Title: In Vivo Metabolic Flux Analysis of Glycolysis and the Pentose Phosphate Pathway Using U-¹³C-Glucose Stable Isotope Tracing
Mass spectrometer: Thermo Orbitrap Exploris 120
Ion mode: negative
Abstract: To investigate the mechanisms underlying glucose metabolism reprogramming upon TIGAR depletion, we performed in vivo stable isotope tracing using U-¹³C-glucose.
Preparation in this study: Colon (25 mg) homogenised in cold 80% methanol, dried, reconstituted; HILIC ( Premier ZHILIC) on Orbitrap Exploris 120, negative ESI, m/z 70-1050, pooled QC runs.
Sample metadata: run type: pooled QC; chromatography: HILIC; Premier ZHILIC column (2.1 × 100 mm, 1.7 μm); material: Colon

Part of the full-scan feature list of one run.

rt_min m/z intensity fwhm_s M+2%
3.16 172.8302 6.4e5 4 42
3.17 170.8332 1.3e6 4 -
3.17 194.9058 1.1e6 3 -
3.17 158.9391 8.7e5 2 -
3.17 141.0170 1.2e6 13 -
3.18 343.0724 6.9e5 3 -
3.20 266.9714 4.7e5 5 -
3.20 115.0037 3.2e5 2 -
3.20 296.0082 1.8e6 3 5
3.20 87.0087 7.9e5 4 -
3.20 314.0188 4.6e5 3 -
3.21 229.9968 2.6e5 5 40
3.21 142.9986 5.5e5 6 -
3.21 253.0500 5.3e5 3 -
3.21 249.9199 5.3e5 4 -
3.21 321.0158 3.7e5 3 -
3.21 246.9211 3.0e5 4 -
3.21 272.0453 6.5e5 3 -
3.21 173.0091 6.4e5 5 -
3.21 345.0601 5.3e5 3 -
3.21 247.9229 5.0e5 3 -
3.21 311.1100 4.7e5 2 12
3.21 196.0591 3.7e5 4 -
3.21 347.0554 2.6e5 3 -
3.22 256.0677 1.2e6 4 14
3.22 206.9503 4.4e5 4 -
3.22 285.0391 3.4e5 3 49
3.22 401.1001 3.4e5 2 -
3.22 249.0053 2.9e5 5 -
3.22 291.0159 8.8e5 5 -
3.22 174.0169 6.5e5 2 -
3.23 191.9838 4.5e5 2 -
3.24 174.0170 7.3e5 2 -
3.24 99.0088 6.7e5 6 -
3.24 116.0717 6.4e5 6 -
3.24 158.9391 8.6e5 10 -
3.24 217.0830 2.7e5 4 -
3.25 180.0666 1.4e6 1 -
3.25 130.0874 3.3e5 1 -
3.25 191.9838 4.7e5 2 -
3.25 112.0517 2.8e5 8 -
3.26 194.9058 9.3e5 1 -
3.26 168.8362 4.2e5 2 -
3.27 181.0699 5.2e5 2 -
3.27 202.0289 2.6e5 19 -
3.27 262.0697 3.1e5 4 -
3.28 173.0091 5.7e5 1 -
3.28 308.9376 6.4e5 3 64
3.28 357.0264 4.4e5 4 -
3.28 163.0401 4.3e5 4 -
3.28 322.0783 3.9e5 4 -
3.28 239.0772 3.2e5 8 -
3.29 191.9838 4.8e5 2 -
3.29 116.0353 7.7e5 3 -
3.29 99.0088 4.3e5 3 -
3.29 154.9474 2.8e5 26 -
3.30 74.0247 1.0e6 3 -
3.30 168.8362 5.2e5 2 -
3.31 254.0340 6.1e5 4 -
3.31 142.9986 3.5e5 7 -
3.31 217.0030 2.0e6 4 -
3.31 191.9838 5.0e5 2 -
3.31 117.9287 4.3e5 8 -
3.31 85.0043 4.0e5 18 -
3.32 194.9058 1.2e6 5 -
3.32 141.0169 1.2e6 4 -
3.33 181.0719 9.2e5 3 -
3.33 203.0231 5.5e5 17 -
3.35 187.8847 4.9e5 2 -
3.35 211.9292 4.9e5 5 -
3.35 189.8818 2.8e5 2 -
3.35 141.0169 9.0e5 4 -
3.35 190.8593 3.2e5 1 -
3.35 144.8664 2.9e5 2 -
3.36 226.9964 1.1e6 12 -
3.36 176.8260 2.6e5 2 -
3.36 99.0087 5.0e5 2 -
3.37 197.8079 1.3e6 1 -
3.37 153.8686 8.9e5 3 -
3.37 294.7084 4.7e5 2 -
3.37 296.7053 3.0e5 2 -
3.38 197.8079 1.9e6 4 -
3.38 155.8656 5.2e5 3 -
3.38 292.7121 3.7e5 2 -
3.38 182.8614 2.6e5 1 -
3.38 174.8291 1.2e6 5 -
3.38 234.8024 4.6e5 2 -
3.38 236.7994 3.1e5 5 -
3.38 234.7987 3.1e5 2 -
3.38 230.8011 3.0e5 2 -
3.38 258.8369 2.7e5 1 -
3.39 360.0714 9.0e5 4 -
3.39 219.8454 5.8e5 2 -
3.39 165.8321 4.7e5 4 -
3.39 176.8261 3.9e5 2 -
3.39 112.0517 3.1e5 7 -
3.39 179.8601 6.8e5 5 -
3.39 174.8271 5.5e5 4 -
3.39 257.8191 4.7e5 2 -
3.39 255.8221 4.2e5 4 -
